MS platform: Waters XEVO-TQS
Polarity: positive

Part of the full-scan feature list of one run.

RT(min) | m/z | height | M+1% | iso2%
14.07 | 177.361 | 1.2e7 | - | -
14.07 | 165.642 | 1.1e7 | - | -
14.07 | 383.805 | 1.1e7 | - | -
14.07 | 193.883 | 1.0e7 | - | -
14.09 | 120.557 | 1.6e7 | - | -
14.09 | 271.750 | 1.6e7 | - | -
14.09 | 176.849 | 1.3e7 | - | -
14.09 | 95.260 | 1.3e7 | - | -
14.09 | 118.252 | 1.3e7 | - | -
14.09 | 177.233 | 1.2e7 | - | -
14.09 | 204.513 | 1.1e7 | - | -
14.09 | 209.252 | 1.1e7 | - | -
14.10 | 272.262 | 1.7e7 | - | -
14.10 | 117.867 | 1.6e7 | - | -
14.10 | 88.536 | 1.5e7 | - | -
14.10 | 122.799 | 1.5e7 | - | -
14.10 | 166.410 | 1.3e7 | - | -
14.10 | 130.292 | 1.3e7 | - | -
14.10 | 292.881 | 1.3e7 | - | -
14.10 | 129.651 | 1.1e7 | - | -
14.10 | 121.454 | 1.1e7 | - | -
14.10 | 293.457 | 9.8e6 | - | -
14.12 | 121.838 | 1.9e7 | - | -
14.12 | 117.995 | 1.5e7 | - | -
14.12 | 129.907 | 1.5e7 | - | -
14.12 | 276.745 | 1.3e7 | - | -
14.12 | 122.414 | 1.1e7 | - | -
14.14 | 117.739 | 1.2e7 | - | -
14.14 | 107.172 | 1.1e7 | - | -
14.14 | 85.077 | 9.6e6 | - | -
14.15 | 122.094 | 2.0e7 | - | -
14.15 | 114.089 | 1.7e7 | - | -
14.15 | 118.124 | 1.5e7 | - | -
14.15 | 113.705 | 1.2e7 | - | -
14.15 | 150.144 | 1.1e7 | - | -
14.17 | 114.153 | 1.7e7 | - | -
14.17 | 166.346 | 1.6e7 | - | -
14.17 | 146.558 | 1.5e7 | - | -
14.17 | 705.464 | 1.1e7 | - | -
14.19 | 705.208 | 1.2e7 | - | -
14.20 | 166.026 | 1.7e7 | - | -
14.20 | 151.233 | 1.1e7 | - | -
14.22 | 177.233 | 1.3e7 | - | -
14.22 | 81.107 | 9.5e6 | - | -
14.24 | 166.218 | 1.6e7 | - | -
14.24 | 205.602 | 1.5e7 | - | -
14.25 | 358.961 | 1.4e7 | - | -
14.25 | 205.794 | 1.3e7 | - | -
14.25 | 194.011 | 1.2e7 | - | -
14.25 | 586.127 | 1.0e7 | - | -
14.27 | 488.810 | 1.9e7 | - | -
14.27 | 489.514 | 1.2e7 | - | -
14.27 | 204.513 | 1.2e7 | - | -
14.27 | 586.319 | 1.1e7 | - | -
14.29 | 471.779 | 1.6e7 | - | -
14.29 | 471.907 | 1.2e7 | - | -
14.29 | 586.575 | 1.1e7 | - | -
14.29 | 472.419 | 1.1e7 | - | -
14.30 | 488.874 | 1.7e7 | - | -
14.30 | 488.938 | 1.5e7 | - | -
14.30 | 359.218 | 1.4e7 | - | -
14.30 | 489.322 | 1.3e7 | - | -
14.30 | 359.282 | 1.3e7 | - | -
14.30 | 94.748 | 1.1e7 | - | -
14.32 | 471.715 | 1.7e7 | - | -
14.32 | 359.346 | 1.3e7 | - | -
14.32 | 130.356 | 1.3e7 | - | -
14.32 | 107.044 | 1.2e7 | - | -
14.32 | 359.474 | 1.2e7 | - | -
14.32 | 489.578 | 1.1e7 | - | -
14.32 | 586.255 | 1.1e7 | - | -
14.32 | 358.769 | 1.1e7 | - | -
14.32 | 149.888 | 1.0e7 | - | -
14.34 | 359.410 | 1.3e7 | - | -
14.34 | 182.164 | 1.1e7 | - | -
14.35 | 489.130 | 1.4e7 | - | -
14.35 | 489.386 | 1.4e7 | - | -
14.35 | 489.450 | 1.3e7 | - | -
14.35 | 96.669 | 1.1e7 | - | -
14.35 | 150.785 | 1.0e7 | - | -
14.35 | 472.099 | 9.6e6 | - | -
14.35 | 80.274 | 9.3e6 | - | -
14.37 | 487.785 | 1.6e7 | - | -
14.37 | 359.025 | 1.4e7 | - | -
14.37 | 489.002 | 1.3e7 | - | -
14.37 | 471.971 | 1.1e7 | - | -
14.37 | 106.852 | 1.0e7 | - | -
14.37 | 179.666 | 9.4e6 | - | -
14.39 | 489.258 | 1.6e7 | - | -
14.39 | 358.897 | 1.2e7 | - | -
14.40 | 489.066 | 1.6e7 | - | -
14.40 | 359.154 | 1.4e7 | - | -
14.40 | 472.483 | 1.1e7 | - | -
14.40 | 489.642 | 9.9e6 | - | -
14.42 | 470.818 | 1.9e7 | - | -
14.42 | 489.194 | 1.5e7 | - | -
14.42 | 164.041 | 1.2e7 | - | -
14.42 | 779.280 | 1.1e7 | - | -
14.42 | 106.980 | 1.1e7 | - | -
14.44 | 113.961 | 1.6e7 | - | -
14.44 | 113.769 | 1.5e7 | - | -
14.44 | 471.843 | 1.2e7 | - | -
14.44 | 123.375 | 1.2e7 | - | -
14.45 | 114.281 | 1.6e7 | - | -
14.45 | 176.849 | 1.2e7 | - | -
14.45 | 631.839 | 1.1e7 | - | -
14.45 | 282.252 | 9.8e6 | - | -
14.47 | 359.089 | 1.3e7 | - | -
14.47 | 195.420 | 1.0e7 | - | -
14.47 | 107.108 | 1.0e7 | - | -
14.49 | 84.821 | 1.3e7 | - | -
14.49 | 779.344 | 1.0e7 | - | -
14.49 | 163.144 | 1.0e7 | - | -
14.49 | 470.754 | 9.9e6 | - | -
14.50 | 94.812 | 1.3e7 | - | -
14.50 | 101.152 | 1.1e7 | - | -
14.50 | 177.297 | 1.1e7 | - | -
14.50 | 101.024 | 1.1e7 | - | -
14.50 | 163.016 | 1.0e7 | - | -
14.52 | 150.208 | 1.1e7 | - | -
14.52 | 779.152 | 1.1e7 | - | -
14.52 | 391.616 | 1.1e7 | - | -
14.52 | 631.903 | 1.0e7 | - | -
14.55 | 79.634 | 1.0e7 | - | -
14.55 | 182.292 | 9.1e6 | - | -
14.55 | 705.592 | 8.8e6 | - | -
14.57 | 157.765 | 1.8e7 | - | -
14.57 | 586.191 | 1.1e7 | - | -
14.57 | 278.538 | 1.0e7 | - | -
14.57 | 117.995 | 1.0e7 | - | -
14.57 | 276.745 | 1.0e7 | - | -
14.57 | 149.440 | 9.9e6 | - | -
14.57 | 106.980 | 8.9e6 | - | -
14.57 | 121.582 | 8.4e6 | - | -
14.59 | 123.375 | 1.1e7 | - | -
14.60 | 84.757 | 1.1e7 | - | -
14.60 | 705.528 | 1.0e7 | - | -
14.60 | 705.400 | 1.0e7 | - | -
14.62 | 182.036 | 9.5e6 | - | -
14.64 | 705.272 | 1.2e7 | - | -
14.64 | 84.885 | 1.2e7 | - | -
14.64 | 779.024 | 1.1e7 | - | -
14.64 | 219.113 | 1.1e7 | - | -
14.64 | 206.434 | 1.0e7 | - | -
14.64 | 84.693 | 8.5e6 | - | -
14.65 | 194.395 | 1.1e7 | - | -
14.65 | 101.088 | 1.1e7 | - | -
14.65 | 182.228 | 1.0e7 | - | -
14.65 | 586.639 | 9.8e6 | - | -
14.65 | 88.536 | 9.7e6 | - | -
14.65 | 129.651 | 9.0e6 | - | -
14.67 | 113.833 | 1.6e7 | - | -
14.67 | 194.843 | 1.3e7 | - | -
14.67 | 293.457 | 1.1e7 | - | -
14.67 | 100.960 | 1.1e7 | - | -
14.67 | 106.852 | 9.4e6 | - | -
14.69 | 293.393 | 1.3e7 | - | -
14.69 | 292.881 | 1.3e7 | - | -
14.69 | 157.573 | 1.2e7 | - | -
14.69 | 81.042 | 1.2e7 | - | -
14.69 | 292.817 | 1.1e7 | - | -
14.69 | 182.100 | 1.0e7 | - | -
14.69 | 137.080 | 9.4e6 | - | -
14.70 | 81.235 | 1.2e7 | - | -
14.70 | 193.883 | 1.1e7 | - | -
14.70 | 194.715 | 9.4e6 | - | -
14.72 | 80.722 | 1.2e7 | - | -
14.72 | 150.721 | 1.0e7 | - | -
14.72 | 631.903 | 1.0e7 | - | -
14.74 | 390.912 | 1.1e7 | - | -
14.74 | 705.464 | 9.5e6 | - | -
14.75 | 225.517 | 2.0e7 | - | -
14.75 | 396.483 | 1.5e7 | - | -
14.75 | 80.658 | 1.1e7 | - | -
14.75 | 94.684 | 1.0e7 | - | -
14.75 | 163.080 | 8.5e6 | - | -
14.77 | 80.850 | 1.3e7 | - | -
14.77 | 225.581 | 1.3e7 | - | -
14.77 | 80.210 | 1.3e7 | - | -
14.77 | 81.299 | 1.2e7 | - | -
14.77 | 56.705 | 1.2e7 | - | -
14.77 | 94.876 | 1.1e7 | - | -
14.77 | 225.965 | 1.1e7 | - | -
14.77 | 224.556 | 1.1e7 | - | -
14.77 | 81.107 | 1.1e7 | - | -
14.77 | 96.605 | 9.7e6 | - | -
14.77 | 100.832 | 9.0e6 | - | -
14.79 | 396.034 | 1.9e7 | - | -
14.79 | 395.906 | 1.8e7 | - | -
14.79 | 396.226 | 1.8e7 | - | -
14.79 | 121.774 | 1.8e7 | - | -
14.79 | 396.355 | 1.8e7 | - | -
14.79 | 396.098 | 1.8e7 | - | -
14.79 | 396.290 | 1.7e7 | - | -
14.79 | 395.970 | 1.7e7 | - | -
14.79 | 150.913 | 1.2e7 | - | -
14.79 | 396.547 | 1.2e7 | - | -
14.79 | 151.297 | 9.0e6 | - | -
14.80 | 396.162 | 2.0e7 | - | -
14.80 | 395.842 | 1.8e7 | - | -
14.80 | 396.419 | 1.4e7 | - | -
14.80 | 121.005 | 1.2e7 | - | -
14.80 | 55.040 | 1.1e7 | - | -
14.80 | 54.848 | 1.1e7 | - | -
14.80 | 54.976 | 1.0e7 | - | -
14.80 | 390.848 | 9.5e6 | - | -
14.80 | 101.024 | 9.5e6 | - | -
14.80 | 163.144 | 9.0e6 | - | -
14.80 | 137.144 | 8.3e6 | - | -
14.82 | 206.178 | 1.5e7 | - | -
14.82 | 206.306 | 1.5e7 | - | -
14.82 | 81.171 | 1.3e7 | - | -
14.82 | 80.274 | 1.0e7 | - | -
14.82 | 226.157 | 8.9e6 | - | -
14.82 | 106.916 | 8.5e6 | - | -
14.84 | 158.405 | 1.5e7 | - | -
14.84 | 206.370 | 1.4e7 | - | -
14.84 | 96.669 | 1.2e7 | - | -
14.84 | 777.999 | 1.1e7 | - | -
14.85 | 117.931 | 1.1e7 | - | -
14.85 | 54.912 | 1.1e7 | - | -
14.85 | 118.060 | 1.0e7 | - | -
14.85 | 779.216 | 9.7e6 | - | -
14.85 | 82.900 | 9.5e6 | - | -
14.85 | 586.063 | 8.5e6 | - | -
14.87 | 80.914 | 1.4e7 | - | -
14.87 | 80.786 | 1.3e7 | - | -
14.89 | 194.267 | 1.3e7 | - | -
14.89 | 586.127 | 1.1e7 | - | -
14.89 | 129.651 | 1.0e7 | - | -
14.89 | 122.607 | 1.0e7 | - | -
14.90 | 83.284 | 8.8e6 | - | -
14.92 | 79.569 | 1.0e7 | - | -
14.92 | 705.464 | 8.3e6 | - | -
14.94 | 180.115 | 1.7e7 | - | -
14.94 | 80.978 | 1.5e7 | - | -
14.94 | 179.730 | 1.3e7 | - | -
14.94 | 176.913 | 9.5e6 | - | -
14.95 | 166.154 | 1.7e7 | - | -
14.95 | 193.947 | 1.2e7 | - | -
14.95 | 705.592 | 1.0e7 | - | -
14.95 | 118.188 | 9.9e6 | - | -
14.95 | 150.336 | 9.6e6 | - | -
14.95 | 163.016 | 9.3e6 | - | -
14.97 | 114.217 | 1.6e7 | - | -
14.97 | 778.896 | 1.1e7 | - | -
14.97 | 101.216 | 1.0e7 | - | -
14.97 | 121.326 | 9.2e6 | - | -
14.99 | 779.024 | 1.2e7 | - | -
14.99 | 206.434 | 9.9e6 | - | -
14.99 | 777.999 | 9.9e6 | - | -
14.99 | 163.080 | 9.5e6 | - | -
14.99 | 195.420 | 9.4e6 | - | -
14.99 | 162.888 | 8.3e6 | - | -
15.00 | 83.156 | 1.0e7 | - | -
15.00 | 177.041 | 1.0e7 | - | -
15.00 | 82.836 | 9.8e6 | - | -
15.00 | 83.220 | 9.5e6 | - | -
15.00 | 162.952 | 9.4e6 | - | -
15.00 | 136.439 | 8.7e6 | - | -
15.00 | 219.113 | 8.6e6 | - | -
15.00 | 108.069 | 7.8e6 | - | -
15.02 | 137.208 | 1.1e7 | - | -
15.02 | 82.964 | 1.0e7 | - | -
15.02 | 149.696 | 1.0e7 | - | -
15.02 | 100.832 | 9.9e6 | - | -
15.02 | 95.324 | 9.8e6 | - | -
15.02 | 174.223 | 7.7e6 | - | -
15.04 | 121.902 | 1.8e7 | - | -
15.04 | 101.024 | 1.3e7 | - | -
15.04 | 281.931 | 8.5e6 | - | -
15.06 | 193.883 | 1.2e7 | - | -
15.06 | 120.749 | 1.0e7 | - | -
15.06 | 106.852 | 9.8e6 | - | -
15.07 | 276.809 | 1.1e7 | - | -
15.07 | 194.331 | 1.1e7 | - | -
15.07 | 276.873 | 1.1e7 | - | -
15.07 | 779.152 | 1.0e7 | - | -
15.07 | 277.513 | 1.0e7 | - | -
15.07 | 177.297 | 9.6e6 | - | -
15.07 | 391.680 | 9.1e6 | - | -
15.09 | 279.562 | 1.2e7 | - | -
15.09 | 129.651 | 1.1e7 | - | -
15.09 | 181.972 | 9.1e6 | - | -
15.11 | 391.616 | 1.1e7 | - | -
15.11 | 282.252 | 9.7e6 | - | -
15.11 | 779.088 | 9.5e6 | - | -
15.11 | 219.241 | 9.1e6 | - | -
15.12 | 182.100 | 9.2e6 | - | -
15.14 | 107.236 | 9.6e6 | - | -
15.14 | 137.080 | 9.5e6 | - | -
15.14 | 120.685 | 9.2e6 | - | -
15.14 | 136.952 | 9.2e6 | - | -
15.14 | 118.060 | 9.2e6 | - | -
15.14 | 163.272 | 8.6e6 | - | -
15.16 | 150.785 | 1.2e7 | - | -
15.16 | 107.108 | 1.1e7 | - | -
15.16 | 282.380 | 1.1e7 | - | -
15.16 | 117.931 | 1.1e7 | - | -
15.16 | 181.844 | 8.7e6 | - | -
15.16 | 604.309 | 7.4e6 | - | -
15.17 | 85.333 | 9.6e6 | - | -
15.17 | 79.569 | 9.4e6 | - | -
15.17 | 150.656 | 8.9e6 | - | -
15.17 | 218.985 | 8.9e6 | - | -
15.19 | 114.345 | 1.4e7 | - | -
15.19 | 114.409 | 1.1e7 | - | -
15.19 | 83.284 | 1.1e7 | - | -
15.19 | 149.760 | 1.1e7 | - | -
15.19 | 80.786 | 9.4e6 | - | -
15.19 | 282.508 | 7.3e6 | - | -
15.21 | 144.509 | 1.9e7 | - | -
15.21 | 166.282 | 1.6e7 | - | -
15.21 | 182.292 | 1.1e7 | - | -
15.21 | 80.850 | 9.8e6 | - | -
15.21 | 146.494 | 9.1e6 | - | -
15.21 | 282.188 | 8.9e6 | - | -
15.21 | 136.439 | 7.8e6 | - | -
15.22 | 100.896 | 1.2e7 | - | -
15.22 | 586.191 | 9.5e6 | - | -
15.22 | 542.398 | 9.2e6 | - | -
15.22 | 779.280 | 8.9e6 | - | -
15.24 | 205.922 | 1.6e7 | - | -
15.24 | 219.049 | 9.8e6 | - | -
15.24 | 107.941 | 8.9e6 | - | -
15.24 | 70.091 | 7.9e6 | - | -
15.26 | 145.341 | 1.4e7 | - | -
15.26 | 705.528 | 9.0e6 | - | -
15.26 | 206.434 | 8.2e6 | - | -
15.26 | 179.218 | 7.4e6 | - | -
15.27 | 101.216 | 1.3e7 | - | -
15.27 | 194.139 | 1.2e7 | - | -
15.27 | 100.768 | 1.1e7 | - | -
15.27 | 118.124 | 1.0e7 | - | -
15.27 | 182.164 | 9.9e6 | - | -
15.27 | 585.999 | 9.6e6 | - | -
15.27 | 219.177 | 9.5e6 | - | -
15.29 | 94.684 | 9.9e6 | - | -
15.29 | 194.395 | 9.9e6 | - | -
15.29 | 149.440 | 9.1e6 | - | -
15.29 | 82.708 | 8.1e6 | - | -
15.31 | 84.757 | 1.1e7 | - | -
15.31 | 129.651 | 1.0e7 | - | -
15.31 | 81.171 | 9.6e6 | - | -
15.31 | 779.408 | 9.5e6 | - | -
15.31 | 83.028 | 9.5e6 | - | -
15.31 | 282.124 | 9.1e6 | - | -
15.31 | 391.680 | 8.7e6 | - | -
15.32 | 82.900 | 1.1e7 | - | -
15.32 | 176.913 | 9.5e6 | - | -
15.32 | 80.274 | 9.5e6 | - | -
15.32 | 219.113 | 9.2e6 | - | -
15.32 | 100.704 | 9.1e6 | - | -
15.32 | 137.144 | 9.0e6 | - | -
15.32 | 281.931 | 8.6e6 | - | -
15.34 | 206.050 | 1.5e7 | - | -
15.34 | 85.205 | 1.2e7 | - | -
15.34 | 80.914 | 1.0e7 | - | -
15.34 | 779.088 | 1.0e7 | - | -
15.34 | 151.361 | 9.1e6 | - | -
15.36 | 84.949 | 1.2e7 | - | -
15.36 | 779.216 | 9.9e6 | - | -
15.36 | 177.297 | 9.4e6 | - | -
15.36 | 80.722 | 9.0e6 | - | -
15.36 | 97.374 | 8.9e6 | - | -
15.37 | 179.090 | 9.3e6 | - | -
15.37 | 107.300 | 9.0e6 | - | -
15.37 | 138.937 | 8.5e6 | - | -
15.39 | 576.011 | 1.7e7 | - | -
15.39 | 57.282 | 1.1e7 | - | -
15.41 | 101.152 | 1.3e7 | - | -
15.41 | 586.063 | 1.0e7 | - | -
15.41 | 182.228 | 8.6e6 | - | -
15.42 | 205.730 | 1.2e7 | - | -
15.42 | 292.817 | 1.1e7 | - | -
15.42 | 130.356 | 1.1e7 | - | -
15.42 | 705.464 | 9.8e6 | - | -
15.42 | 194.779 | 9.3e6 | - | -
15.42 | 181.908 | 8.9e6 | - | -
15.42 | 121.326 | 8.7e6 | - | -
15.44 | 123.311 | 1.7e7 | - | -
15.44 | 180.051 | 1.7e7 | - | -
15.44 | 177.361 | 8.4e6 | - | -
15.46 | 576.075 | 1.9e7 | - | -
15.46 | 575.947 | 1.7e7 | - | -
15.46 | 101.280 | 1.3e7 | - | -
15.46 | 576.779 | 1.2e7 | - | -
15.46 | 137.080 | 1.0e7 | - | -
15.46 | 705.592 | 9.7e6 | - | -
15.46 | 82.836 | 9.2e6 | - | -
15.47 | 282.380 | 1.0e7 | - | -
15.47 | 150.656 | 1.0e7 | - | -
15.47 | 577.035 | 8.7e6 | - | -
15.47 | 281.995 | 8.3e6 | - | -
15.47 | 292.753 | 8.2e6 | - | -
15.49 | 576.523 | 1.9e7 | - | -
15.49 | 165.834 | 1.5e7 | - | -
15.49 | 586.127 | 1.1e7 | - | -
15.49 | 158.469 | 1.0e7 | - | -
15.51 | 586.255 | 1.1e7 | - | -
